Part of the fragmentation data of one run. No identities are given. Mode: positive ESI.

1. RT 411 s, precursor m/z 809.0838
mz,intensity
124.9998,20
184.0729,999
185.0757,81
603.5338,14
625.5154,38
626.5197,41
673.5168,14
749.5079,36
750.5142,63
760.5850,91
761.5909,65
762.5965,18
782.5676,97
783.5687,65
786.6010,14
795.6091,911
798.5137,18
806.9963,23

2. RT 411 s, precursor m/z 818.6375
mz,intensity
184.0732,240
760.5865,999
786.6030,46
808.5842,87
809.5886,292
810.6022,143
818.6255,319

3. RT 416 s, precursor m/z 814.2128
mz,intensity
124.9995,29
184.0728,999
185.0761,364
186.0770,243
187.0802,38
812.0106,26
812.6059,766

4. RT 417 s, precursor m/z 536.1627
mz,intensity
73.0498,21
147.0644,24
149.0443,89
167.0541,125
225.0403,16
239.0945,65
281.0505,125
283.0291,41
298.1132,53
299.0595,999
299.0967,16
326.9740,17
344.9741,135
359.0311,131
415.0365,195
503.1086,426
519.1383,298
536.1641,830

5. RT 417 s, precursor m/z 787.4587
mz,intensity
86.0975,37
124.9996,83
184.0728,999
184.8508,30
184.8639,39
184.9596,70
185.0749,310
503.3323,16
524.3691,32
525.3738,38
604.5364,23
785.0822,214

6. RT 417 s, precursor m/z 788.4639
mz,intensity
124.9996,38
184.0733,999
185.0761,387
186.0777,152
786.0814,86

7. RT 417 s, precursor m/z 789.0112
mz,intensity
124.9996,33
184.0735,999
185.0764,283
186.0774,114
786.0794,26

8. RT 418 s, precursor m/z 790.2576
mz,intensity
124.9997,29
184.0732,999
185.0766,405
186.0773,303
187.0806,51
788.0750,32
788.6084,667

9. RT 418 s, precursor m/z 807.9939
mz,intensity
146.9815,64
184.0729,999
185.0760,61
186.0739,16
465.2419,17
506.3619,26
603.5335,141
607.5666,13
625.5162,547
651.5352,650
749.5100,747
786.5994,619
787.6039,779
788.6106,197
789.6227,51
790.6155,193
792.5643,634
806.0016,28

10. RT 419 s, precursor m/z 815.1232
mz,intensity
184.0729,253
185.0757,60
186.0774,50
187.0790,13
465.2421,11
603.5329,39
625.5172,131
651.5262,11
749.5107,142
786.5958,92
787.6057,108
788.6043,44
808.5840,999
810.5954,70
811.6032,114
812.6111,38

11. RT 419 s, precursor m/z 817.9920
mz,intensity
184.0734,229
185.0767,61
186.0786,44
502.3306,89
506.3633,111
507.3634,45
526.3304,64
603.5326,47
677.5483,107
749.5097,83
760.5809,42
786.5969,35
787.5992,35
808.5825,388
810.5924,95
811.5995,55
814.6187,639
815.6222,999

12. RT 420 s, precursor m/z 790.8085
mz,intensity
184.0726,999
185.0760,459
186.0772,418
187.0802,79
628.5879,58
788.0811,48

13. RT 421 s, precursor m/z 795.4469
mz,intensity
184.0725,238
185.0750,15
654.5534,14
786.6006,999
787.6032,365
788.6073,27
790.6126,18
791.6119,81

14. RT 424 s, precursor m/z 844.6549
mz,intensity
184.0726,166
786.6008,999
836.6153,208
844.6520,164

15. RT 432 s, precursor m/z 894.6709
mz,intensity
184.0728,147
720.5895,24
760.5359,16
761.5875,11
819.6128,301
836.6172,999
894.6700,157

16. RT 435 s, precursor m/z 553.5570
mz,intensity
252.2687,33
253.2711,31
264.2685,372
265.2722,390
282.2785,47
283.2821,46
505.5174,27
517.5166,103
535.5286,999

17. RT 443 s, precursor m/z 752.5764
mz,intensity
203.1784,36
269.2260,35
294.3159,50
307.2996,47
330.2788,17
337.2734,18
361.2740,999
392.2924,587
466.3297,27
484.2803,78
579.5351,52
599.5051,38
601.5164,58
611.5400,338
634.5446,26
699.4942,56
734.5464,35
742.5353,507

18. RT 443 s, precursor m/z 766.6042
mz,intensity
184.0730,203
185.0753,26
186.0782,26
187.0804,7
294.3171,11
307.3003,11
361.2739,139
392.2925,80
484.2810,11
579.5351,8
580.5385,16
611.5417,58
625.5477,16
721.5726,8
734.5370,8
742.5246,7
752.5583,438
766.6124,999

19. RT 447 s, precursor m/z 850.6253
mz,intensity
184.0727,340
763.6016,39
792.6305,12
838.6302,999
850.6326,847

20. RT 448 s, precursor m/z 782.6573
mz,intensity
184.0729,999
236.2366,38
264.2686,216
584.5762,115
599.5020,42
602.5881,401
613.5553,682
620.5987,57
640.5743,28
641.5790,271
723.4955,60
754.5730,517
764.6398,823
782.6472,323

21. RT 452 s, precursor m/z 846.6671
mz,intensity
184.0727,151
767.5036,13
788.6174,999
814.6255,12
826.5765,42
826.6315,107
846.6670,230

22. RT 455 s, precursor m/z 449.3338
mz,intensity
59.0618,165
121.0304,18
149.0234,999
167.0349,93
181.0511,13
191.0691,33
209.0813,30
279.1578,56
391.2851,194

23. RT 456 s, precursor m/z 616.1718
mz,intensity
358.0771,24
363.1660,31
419.2351,38
498.1561,33
515.4123,44
557.1678,95
599.4500,38
616.1774,999

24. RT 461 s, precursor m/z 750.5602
mz,intensity
88.1131,111
495.2655,8
551.3311,10
580.5410,12
607.3941,10
663.4548,19
721.5078,198
748.1704,6
750.5609,999

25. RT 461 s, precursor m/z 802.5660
mz,intensity
184.0729,421
282.2796,13
300.2903,16
318.2996,13
604.6065,14
622.6133,175
640.6251,426
661.5586,13
663.4610,15
721.5036,23
750.5596,999
759.5283,52
802.5660,125

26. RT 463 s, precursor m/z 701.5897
mz,intensity
59.0623,19
339.2904,16
441.2166,19
496.2685,22
497.2773,15
552.3316,16
553.3246,28
601.5237,17
609.3881,26
641.5095,111
660.5305,17
660.5592,23
665.4406,18
665.4705,60
665.5103,211
665.5897,50
685.4360,999
701.5879,63

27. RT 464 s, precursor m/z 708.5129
mz,intensity
383.1417,10
439.2008,41
495.2654,196
497.2763,10
551.3296,211
567.5647,9
607.3929,345
609.4042,15
641.5115,14
663.4554,705
665.4733,14
665.5072,51
667.2385,24
685.4368,236
685.5413,7
701.4058,45
701.5863,21
708.5137,999

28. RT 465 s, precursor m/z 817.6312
mz,intensity
184.0728,379
185.0758,26
759.5768,19
814.6335,999
817.6386,124

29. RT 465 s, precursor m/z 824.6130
mz,intensity
184.0727,476
185.0758,31
186.0809,16
602.5856,17
619.5746,46
641.5537,110
759.5726,25
764.4430,24
765.5429,169
796.6904,33
811.6017,20
814.6298,999
814.6871,327
817.5656,19
817.6448,350
817.6839,116

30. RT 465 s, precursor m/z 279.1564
mz,intensity
71.9556,73
98.9759,624
116.9865,238
129.0667,79
134.9927,100
149.0227,999
171.0349,68
173.0521,88
177.0094,299
177.0420,361
177.0544,241
178.0780,92
195.0180,357
195.0561,302
201.0471,110
201.0569,110
219.0584,402
219.0929,230

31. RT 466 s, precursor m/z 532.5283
mz,intensity
55.0195,50
89.0605,45
133.0864,68
143.0160,453
149.0233,87
151.0962,688
161.0268,55
279.1591,42
319.2805,52
329.2155,443
333.3026,80
347.2314,85
391.2848,249
436.3445,208
515.3566,60
515.4144,999
530.8530,34
532.5310,812

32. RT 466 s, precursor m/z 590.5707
mz,intensity
89.0592,23
133.0863,71
143.0152,48
151.0960,81
177.1131,27
195.1220,424
200.2355,43
310.3151,21
329.2141,202
333.2946,22
377.3236,50
391.2844,43
391.3391,48
515.4133,599
532.4382,184
532.5300,402
532.5708,36
590.5724,999

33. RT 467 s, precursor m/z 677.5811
mz,intensity
59.0625,315
133.0942,36
195.1227,283
310.3120,61
377.3290,53
379.2933,50
380.2898,63
515.4147,211
532.5327,152
558.1585,91
579.5378,258
590.4534,97
590.5226,373
590.5706,999
600.5026,66
617.1538,48
617.1794,767
677.5806,807

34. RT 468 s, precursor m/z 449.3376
mz,intensity
59.0627,999
165.0913,73
191.1116,17
383.3289,50
413.2642,245
413.3101,13
429.2494,105
429.3225,52
429.3719,525
449.3391,689

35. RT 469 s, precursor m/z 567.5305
mz,intensity
247.2384,68
265.2510,260
282.2930,183
283.2665,146
285.2806,184
355.2237,273
413.2642,133
429.3196,90
429.3817,135
449.2113,92
449.3444,46
478.2993,48
478.3210,48
478.3885,999
478.4125,95
531.5321,150
549.5290,204
550.4780,102

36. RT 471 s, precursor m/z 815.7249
mz,intensity
184.0739,999
185.0764,229
186.0775,72
626.5854,108
750.5803,182
787.6089,42
787.6696,139
797.6867,34
809.5913,104
809.6514,571

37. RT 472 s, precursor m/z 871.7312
mz,intensity
184.0733,255
806.5956,22
811.6782,13
812.5625,66
813.6187,47
813.6849,999
815.6659,16
815.7004,21
832.6598,17
840.6445,86
864.5494,15
864.6495,440
871.7384,148

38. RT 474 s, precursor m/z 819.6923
mz,intensity
184.0724,39
361.2745,22
446.3383,19
636.6255,13
665.5879,185
760.6183,31
761.5835,12
806.6458,999
819.6882,262

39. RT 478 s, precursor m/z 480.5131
mz,intensity
88.1130,48
89.1154,27
149.0222,451
167.0328,133
191.0684,20
279.1621,146
301.1427,101
391.2883,436
413.2679,999
413.3929,44
436.3388,234
480.5147,768

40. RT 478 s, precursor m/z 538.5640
mz,intensity
59.0618,85
59.0732,81
279.1478,117
391.2842,250
413.2671,708
436.3452,591
480.5108,999
538.5637,81

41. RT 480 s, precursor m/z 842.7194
mz,intensity
59.0618,34
184.0730,505
264.2675,38
604.5946,28
645.4818,29
648.6241,32
662.6363,32
680.6568,46
766.6583,34
769.4858,68
783.5412,44
784.5880,166
790.6303,660
792.6409,717
809.6154,29
828.5879,398
828.6492,999
840.0270,29

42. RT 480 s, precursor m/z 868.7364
mz,intensity
59.0621,39
184.0723,166
264.2665,22
630.6141,49
766.6586,68
783.5627,27
784.5815,93
790.6285,33
790.6486,59
792.6614,102
810.5977,340
828.5916,41
828.6503,141
828.6957,40
836.6801,23
842.5595,49
842.6638,999
868.7289,620

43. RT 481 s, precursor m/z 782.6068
mz,intensity
184.0724,100
330.2790,6
337.2736,11
391.3235,6
446.3377,7
577.5142,8
599.5025,14
617.5112,67
617.5878,6
619.5919,32
641.5877,540
723.4966,18
760.5814,207
782.5973,999

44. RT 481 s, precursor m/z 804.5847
mz,intensity
184.0729,70
330.2773,10
413.2669,59
414.2676,66
599.4950,20
621.4858,28
641.5843,645
663.5633,29
723.4980,26
739.5480,15
745.4763,43
760.5896,30
761.5459,68
782.5872,999
804.5776,828

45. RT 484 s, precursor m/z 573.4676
mz,intensity
59.0639,344
59.0716,45
149.0215,846
191.0683,54
209.0789,28
209.0911,113
279.1620,196
307.1170,103
363.1732,56
391.2824,806
419.2240,120
419.2362,40
475.2949,341
492.4007,173
573.4625,999

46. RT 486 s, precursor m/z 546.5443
mz,intensity
89.0651,129
133.0833,131
143.0107,54
149.1316,37
151.0962,443
345.1070,56
429.3224,126
429.3707,92
450.3382,97
478.3905,999
487.2816,134
546.5438,490

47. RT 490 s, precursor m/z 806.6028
mz,intensity
184.0727,161
387.2904,53
420.3235,40
579.5356,106
597.4901,14
601.5139,42
623.5067,17
643.6035,337
665.5878,36
694.5408,30
725.5113,46
766.6726,15
780.5528,88
780.6733,82
784.5856,999
806.6066,216

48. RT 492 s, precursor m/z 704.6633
mz,intensity
59.0617,26
184.0735,44
262.2491,29
264.2716,70
313.3031,22
553.4562,82
576.5359,104
589.5363,40
628.6013,162
646.5397,51
646.5795,32
646.6169,41
650.6436,23
668.3892,30
668.5352,54
668.5984,999
668.6634,26
704.6678,163

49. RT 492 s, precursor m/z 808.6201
mz,intensity
184.0728,47
264.2694,51
335.3286,10
389.3052,135
391.2847,7
420.3252,60
512.3113,8
600.6075,30
602.6308,8
618.6199,100
625.5143,31
636.6328,12
667.6043,219
749.5132,31
780.6682,266
798.6340,15
798.6849,81
808.6124,999

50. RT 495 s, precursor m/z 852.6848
mz,intensity
184.0725,84
264.2697,7
622.6115,11
632.6338,15
640.6274,11
647.4959,14
650.6432,68
668.6536,140
689.5786,7
697.5710,9
770.5522,6
771.4755,8
787.5569,30
812.6747,11
812.6974,22
830.6031,264
830.6766,168
852.6852,999

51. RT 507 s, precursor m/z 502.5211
mz,intensity
59.0691,67
89.0614,103
107.0704,291
149.0229,673
171.0330,57
173.0490,58
177.0471,256
195.0178,549
195.0536,77
219.0580,934
237.0620,101
279.0941,999
279.1180,110
279.1287,110
279.1935,73
303.2990,267
485.4976,97
502.5245,98

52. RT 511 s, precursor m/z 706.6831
mz,intensity
59.0621,153
264.2696,17
495.2618,22
551.3266,39
604.6013,16
607.3907,39
619.5251,46
630.6154,32
648.6343,12
662.6436,16
663.4531,113
680.4272,7
680.4718,6
680.4869,6
680.5859,31
680.6655,223
704.4205,7
706.6810,999

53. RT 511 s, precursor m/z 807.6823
mz,intensity
59.0632,28
184.0727,79
264.2678,17
495.4187,13
612.6136,18
619.5331,14
630.6183,41
662.6494,12
663.4573,35
680.6674,93
706.5880,19
706.6243,37
706.6824,999
747.5992,37
748.4942,23
749.4931,16
790.7001,39
807.6786,271

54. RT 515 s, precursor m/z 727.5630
mz,intensity
359.2190,80
631.5682,11
667.4791,7
671.5615,192
671.6130,267
686.4370,7
725.2172,5
727.5631,999

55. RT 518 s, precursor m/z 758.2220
mz,intensity
149.0433,8
167.0542,13
184.0724,112
221.0851,9
225.0422,15
239.0947,33
281.0514,20
285.0099,9
295.1027,9
299.0612,169
344.9757,18
355.0698,49
359.0295,73
415.0376,56
429.0900,79
429.3751,12
503.1080,120
758.2241,999

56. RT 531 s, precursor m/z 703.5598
mz,intensity
184.0720,37
333.2025,11
334.2139,7
335.2184,91
369.3525,24
383.3198,6
616.1717,7
660.6413,9
661.4146,31
661.5379,471
661.6309,180
703.5660,999

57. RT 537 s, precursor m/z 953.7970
mz,intensity
59.0618,43
184.0733,23
597.4842,119
599.5056,92
601.5330,16
615.4996,56
672.6271,287
793.6497,16
852.6014,18
859.7119,23
877.7300,777
895.7297,39
912.5555,21
912.6333,27
912.7531,621
913.5695,16
936.7197,12
953.7927,999

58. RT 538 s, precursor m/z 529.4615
mz,intensity
57.0715,16
149.0611,26
161.0952,24
163.1057,12
165.0511,18
165.1012,12
167.0711,21
179.1073,41
219.1716,118
221.1158,17
233.1861,48
235.1698,176
259.1705,29
261.1300,18
417.3388,46
487.4531,145
527.7994,17
529.4596,999

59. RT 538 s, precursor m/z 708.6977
mz,intensity
59.0619,168
264.2676,15
329.2143,33
409.3295,37
411.3440,29
435.3482,32
515.4149,72
529.4658,21
532.3824,8
532.4437,9
575.5040,20
603.5355,18
632.6297,26
649.5444,8
650.6461,10
663.4492,18
690.6784,7
708.6979,999

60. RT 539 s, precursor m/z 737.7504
mz,intensity
88.1125,321
264.2678,54
409.3340,25
575.5054,23
579.5372,38
607.3997,17
614.6225,22
632.6341,242
650.6470,110
702.5813,25
708.4155,24
708.5061,29
708.6069,92
708.6978,610
720.5159,23
720.5867,29
735.3940,19
737.7498,999

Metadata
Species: Mus musculus
Time: 10 months
Treatment: maternal Western diet plus BPA
Material: plasma
Dataset: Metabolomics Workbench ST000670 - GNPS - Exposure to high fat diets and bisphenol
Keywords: Metabolomics Workbench, ST000670, MS analysis
